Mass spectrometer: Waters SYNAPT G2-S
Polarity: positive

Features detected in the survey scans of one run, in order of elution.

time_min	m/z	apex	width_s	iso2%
0.38	192.937	3.3e2	20	-
0.38	285.882	2.9e2	20	-
0.38	197.918	1.8e2	20	-
0.43	252.898	3.6e2	23	-
0.43	307.941	2.0e2	20	-
0.43	243.883	2.0e2	23	-
0.51	182.934	2.2e2	23	-
0.51	329.846	1.4e2	20	-
0.71	116.071	7.4e2	17	-
0.77	280.093	1.0e3	28	-
0.90	123.044	1.2e3	12	-
0.90	147.044	8.6e2	15	-
0.98	136.076	1.5e3	20	-
0.98	159.027	1.5e3	15	-
0.98	205.987	1.1e3	20	-
0.98	177.992	9.9e2	15	-
0.98	148.932	9.2e2	20	-
0.98	123.055	7.3e2	15	-
0.98	189.007	7.3e2	20	-
0.98	133.966	7.3e2	12	-
0.98	173.013	6.9e2	17	-
0.98	161.961	6.6e2	25	-
0.98	115.956	6.0e2	15	-
0.98	203.971	5.0e2	28	-
0.98	267.132	3.4e2	28	-
0.98	314.949	2.8e2	15	-
0.98	276.975	2.1e2	20	-
1.04	154.967	1.7e3	17	-
1.04	113.940	1.4e3	17	-
1.04	157.966	1.2e3	17	-
1.04	116.071	1.1e3	25	-
1.04	173.961	9.3e2	17	-
1.04	180.101	9.0e2	28	-
1.04	158.996	8.5e2	20	-
1.04	167.974	6.4e2	20	-
1.04	139.955	5.7e2	20	-
1.04	126.948	5.5e2	28	-
1.04	169.966	4.2e2	25	-
1.04	135.927	3.0e2	28	-
1.04	191.072	2.7e2	20	-
1.10	133.928	1.4e3	20	-
1.10	197.961	1.2e3	20	-
1.10	110.976	9.5e2	28	-
1.10	143.037	8.3e2	20	-
1.10	114.971	6.5e2	32	-
1.10	254.994	5.4e2	17	-
1.10	186.969	4.4e2	23	-
1.10	265.021	4.1e2	20	-
1.10	144.981	4.0e2	51	-
1.10	144.959	3.9e2	40	-
1.18	211.943	7.1e2	23	-
1.18	139.008	5.2e2	25	-
1.18	174.008	4.4e2	49	-
1.18	160.989	3.5e2	28	-
1.18	251.124	3.3e2	25	-
1.18	145.018	2.4e2	25	-
1.23	130.979	1.5e3	28	-
1.23	174.991	9.1e2	20	-
1.23	156.974	8.9e2	28	-
1.23	100.932	8.5e2	48	-
1.23	118.943	7.3e2	25	-
1.23	100.991	6.3e2	28	-
1.23	168.925	6.0e2	41	-
1.23	112.968	5.6e2	28	-
1.23	138.964	5.1e2	53	-
1.23	185.984	5.0e2	81	-
1.23	127.979	5.0e2	16	-
1.23	112.989	4.3e2	28	-
1.23	137.964	4.1e2	112	-
1.23	289.935	3.4e2	28	-
1.23	227.974	3.2e2	16	-
1.23	110.009	3.1e2	51	-
1.23	138.987	2.8e2	33	-
1.23	236.990	2.4e2	41	-
1.23	144.992	2.3e2	33	-
1.23	132.904	2.1e2	36	-
1.23	117.022	2.1e2	25	-
1.23	156.994	2.1e2	33	-
1.23	159.016	1.9e2	25	-
1.31	156.010	1.1e3	28	-
1.31	270.021	8.6e2	20	-
1.31	156.023	8.4e2	41	-
1.31	208.956	6.9e2	36	-
1.31	219.935	6.7e2	69	-
1.31	414.265	6.1e2	20	-
1.31	301.072	4.8e2	51	-
1.31	201.865	2.7e2	16	-
1.31	140.962	2.7e2	36	-
1.31	143.953	2.4e2	31	-
1.37	150.914	1.3e3	53	-
1.37	305.950	7.4e2	28	-
1.37	218.867	6.0e2	48	-
1.37	189.945	4.8e2	56	-
1.37	411.754	3.0e2	15	-
1.37	246.861	2.9e2	16	-
1.37	347.998	2.5e2	36	-
1.37	288.921	2.3e2	41	-
1.37	202.895	2.3e2	44	-
1.37	215.917	1.7e2	20	-
1.45	269.916	7.7e2	25	-
